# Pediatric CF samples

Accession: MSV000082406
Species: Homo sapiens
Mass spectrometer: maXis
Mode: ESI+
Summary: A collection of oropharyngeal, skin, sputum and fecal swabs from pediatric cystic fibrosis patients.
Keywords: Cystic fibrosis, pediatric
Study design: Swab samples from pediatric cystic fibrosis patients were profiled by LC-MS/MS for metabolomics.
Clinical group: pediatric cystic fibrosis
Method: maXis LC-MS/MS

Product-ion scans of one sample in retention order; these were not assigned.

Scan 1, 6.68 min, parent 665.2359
{"mz": [337.1034, 338.1081, 351.1198, 352.1223, 353.1296], "RelativeIntensity": [71, 11, 100, 20, 3]}

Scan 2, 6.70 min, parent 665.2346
{"mz": [337.1035, 338.1054, 351.1189, 352.1221, 353.1262], "RelativeIntensity": [56, 10, 100, 18, 3]}

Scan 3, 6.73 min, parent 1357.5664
{"mz": [329.2128, 337.1068, 351.1198, 366.1170, 591.2724, 796.3682, 989.2289, 1252.6021, 1273.5406, 1357.5702], "RelativeIntensity": [5, 25, 15, 6, 5, 6, 5, 6, 5, 100]}

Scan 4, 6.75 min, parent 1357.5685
{"mz": [233.1314, 337.1016, 345.1839, 351.1195, 352.1210, 675.3824, 1043.1301, 1276.5884, 1355.8413, 1357.5710], "RelativeIntensity": [6, 22, 6, 10, 5, 6, 5, 5, 5, 100]}

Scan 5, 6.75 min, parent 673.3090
{"mz": [105.0326, 133.0835, 149.0591, 163.0729, 177.1098, 247.2044, 345.1779, 347.1855, 351.1221, 363.1175], "RelativeIntensity": [11, 23, 24, 35, 16, 9, 100, 10, 27, 10]}

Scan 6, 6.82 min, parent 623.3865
{"mz": [133.0853, 177.1105, 188.1027, 247.2037, 291.2290, 337.1030, 338.1065, 407.2029, 451.2299, 495.2538], "RelativeIntensity": [20, 19, 6, 12, 13, 100, 20, 9, 9, 8]}

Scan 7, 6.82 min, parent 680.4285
{"mz": [133.0847, 177.1125, 188.1013, 247.2058, 291.2296, 337.1037, 338.1067, 365.1327, 366.1389, 451.2348], "RelativeIntensity": [20, 18, 7, 8, 13, 55, 11, 100, 25, 7]}

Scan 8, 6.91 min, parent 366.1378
{"mz": [105.0329, 123.0795, 130.9832, 157.1035, 160.9858, 215.0259, 219.0090, 229.1427, 243.0608, 366.1357], "RelativeIntensity": [100, 10, 10, 12, 14, 10, 17, 13, 9, 83]}

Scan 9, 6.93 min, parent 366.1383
{"mz": [101.0576, 105.0325, 106.0417, 145.0238, 216.0342, 261.1554, 287.1462, 293.1329, 309.1817, 366.1377], "RelativeIntensity": [14, 89, 16, 19, 15, 17, 17, 14, 19, 100]}

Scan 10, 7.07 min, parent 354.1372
{"mz": [105.0333, 106.0368, 163.0745, 164.0775, 181.0327, 199.0431, 303.0696, 325.0917, 343.1010, 344.1047], "RelativeIntensity": [100, 8, 35, 3, 3, 11, 9, 3, 7, 3]}

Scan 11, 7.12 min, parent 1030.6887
{"mz": [133.0841, 175.0961, 177.1132, 247.2041, 291.2333, 365.1385, 366.1337, 691.3126, 692.3199, 1030.6871], "RelativeIntensity": [14, 12, 17, 14, 17, 16, 11, 100, 40, 88]}

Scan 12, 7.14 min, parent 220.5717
{"mz": [105.0332, 106.0376, 160.9904, 179.0014, 180.0015, 184.0005, 197.0112, 202.0121, 215.0221, 216.0248], "RelativeIntensity": [58, 13, 32, 40, 8, 10, 45, 12, 100, 12]}

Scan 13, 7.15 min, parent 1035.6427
{"mz": [691.3143, 692.3173, 693.3148, 694.3181, 695.3134, 709.3311, 710.3280, 711.3262, 1031.6940, 1035.6433], "RelativeIntensity": [100, 48, 36, 13, 9, 29, 20, 16, 15, 79]}

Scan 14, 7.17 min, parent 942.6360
{"mz": [89.0593, 131.0713, 133.0854, 175.0961, 177.1107, 291.2287, 335.2563, 365.1356, 925.6155, 942.6356], "RelativeIntensity": [9, 15, 45, 12, 26, 25, 12, 10, 15, 100]}

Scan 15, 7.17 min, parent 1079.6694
{"mz": [365.1365, 486.0878, 503.0776, 737.2999, 739.4037, 752.3870, 783.3290, 1075.6879, 1076.7139, 1079.6699], "RelativeIntensity": [15, 3, 4, 5, 5, 3, 4, 6, 13, 100]}

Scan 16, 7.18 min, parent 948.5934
{"mz": [365.1382, 526.2402, 589.4152, 607.4151, 608.4240, 647.4115, 651.3275, 679.3430, 944.6290, 948.5944], "RelativeIntensity": [12, 4, 7, 10, 5, 5, 8, 11, 8, 100]}

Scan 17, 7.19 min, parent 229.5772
{"mz": [105.0340, 106.0367, 160.9924, 163.0809, 179.0006, 197.0111, 202.0143, 215.0215, 216.0237, 221.0645], "RelativeIntensity": [61, 9, 29, 5, 41, 35, 9, 100, 11, 5]}

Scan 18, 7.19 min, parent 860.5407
{"mz": [163.0707, 177.1142, 365.1386, 366.1370, 499.2161, 628.7714, 856.5884, 857.5825, 858.5355, 860.5395], "RelativeIntensity": [4, 5, 7, 4, 4, 3, 4, 7, 3, 100]}

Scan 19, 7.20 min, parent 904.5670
{"mz": [115.0741, 177.1133, 233.1749, 365.1348, 611.2572, 632.2787, 633.2809, 692.7882, 901.6193, 904.5660], "RelativeIntensity": [5, 5, 5, 9, 6, 6, 5, 7, 10, 100]}

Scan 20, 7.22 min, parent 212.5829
{"mz": [77.0398, 105.0331, 119.0357, 149.0596, 163.0235, 181.0317, 183.0317, 199.0443, 200.0464, 201.0468], "RelativeIntensity": [7, 100, 18, 12, 14, 32, 8, 87, 17, 7]}

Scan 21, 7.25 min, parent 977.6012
{"mz": [365.1355, 679.3498, 680.3553, 681.3546, 973.6558], "RelativeIntensity": [5, 100, 40, 13, 4]}

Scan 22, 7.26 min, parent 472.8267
{"mz": [89.0578, 133.0851, 134.0902, 163.0748, 177.1134, 221.1400, 375.1915, 471.1425, 471.2833, 471.3051], "RelativeIntensity": [23, 100, 17, 23, 25, 24, 18, 53, 21, 34]}

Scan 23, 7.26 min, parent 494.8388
{"mz": [89.0587, 117.0889, 133.0865, 177.1155, 221.1348, 241.2150, 289.1559, 419.2308, 475.1068, 493.3158], "RelativeIntensity": [44, 26, 100, 45, 20, 54, 19, 20, 21, 30]}

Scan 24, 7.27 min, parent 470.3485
{"mz": [111.0734, 133.0839, 175.0944, 177.1122, 283.1760, 375.1987, 399.1057, 411.1334, 438.2545, 451.3598], "RelativeIntensity": [21, 100, 14, 41, 29, 18, 14, 36, 16, 18]}

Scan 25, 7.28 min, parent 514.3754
{"mz": [85.1029, 89.0616, 133.0865, 163.0739, 177.1118, 221.1393, 239.1519, 362.1309, 495.3863, 503.1381], "RelativeIntensity": [16, 18, 100, 22, 72, 18, 15, 37, 17, 23]}

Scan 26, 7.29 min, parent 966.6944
{"mz": [117.0905, 133.0853, 175.1324, 177.1112, 221.1383, 271.2636, 371.1641, 949.6584, 950.6631, 966.6896], "RelativeIntensity": [10, 45, 20, 39, 13, 10, 10, 18, 11, 100]}

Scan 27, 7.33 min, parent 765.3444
{"mz": [365.1346, 366.1378, 367.1398, 423.1974, 424.2005], "RelativeIntensity": [100, 21, 3, 37, 8]}

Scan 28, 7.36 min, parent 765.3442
{"mz": [365.1340, 366.1383, 367.1329, 423.1977, 424.2024], "RelativeIntensity": [100, 22, 3, 41, 10]}

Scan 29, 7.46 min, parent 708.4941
{"mz": [365.1361, 366.1390, 367.1445, 705.4730, 708.4933], "RelativeIntensity": [40, 11, 1, 2, 100]}

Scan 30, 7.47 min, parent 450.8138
{"mz": [89.0595, 133.0838, 177.1116, 221.1395, 241.2161, 283.1750, 333.1872, 433.1915, 435.2196, 437.2392], "RelativeIntensity": [68, 83, 100, 34, 27, 24, 38, 22, 18, 27]}
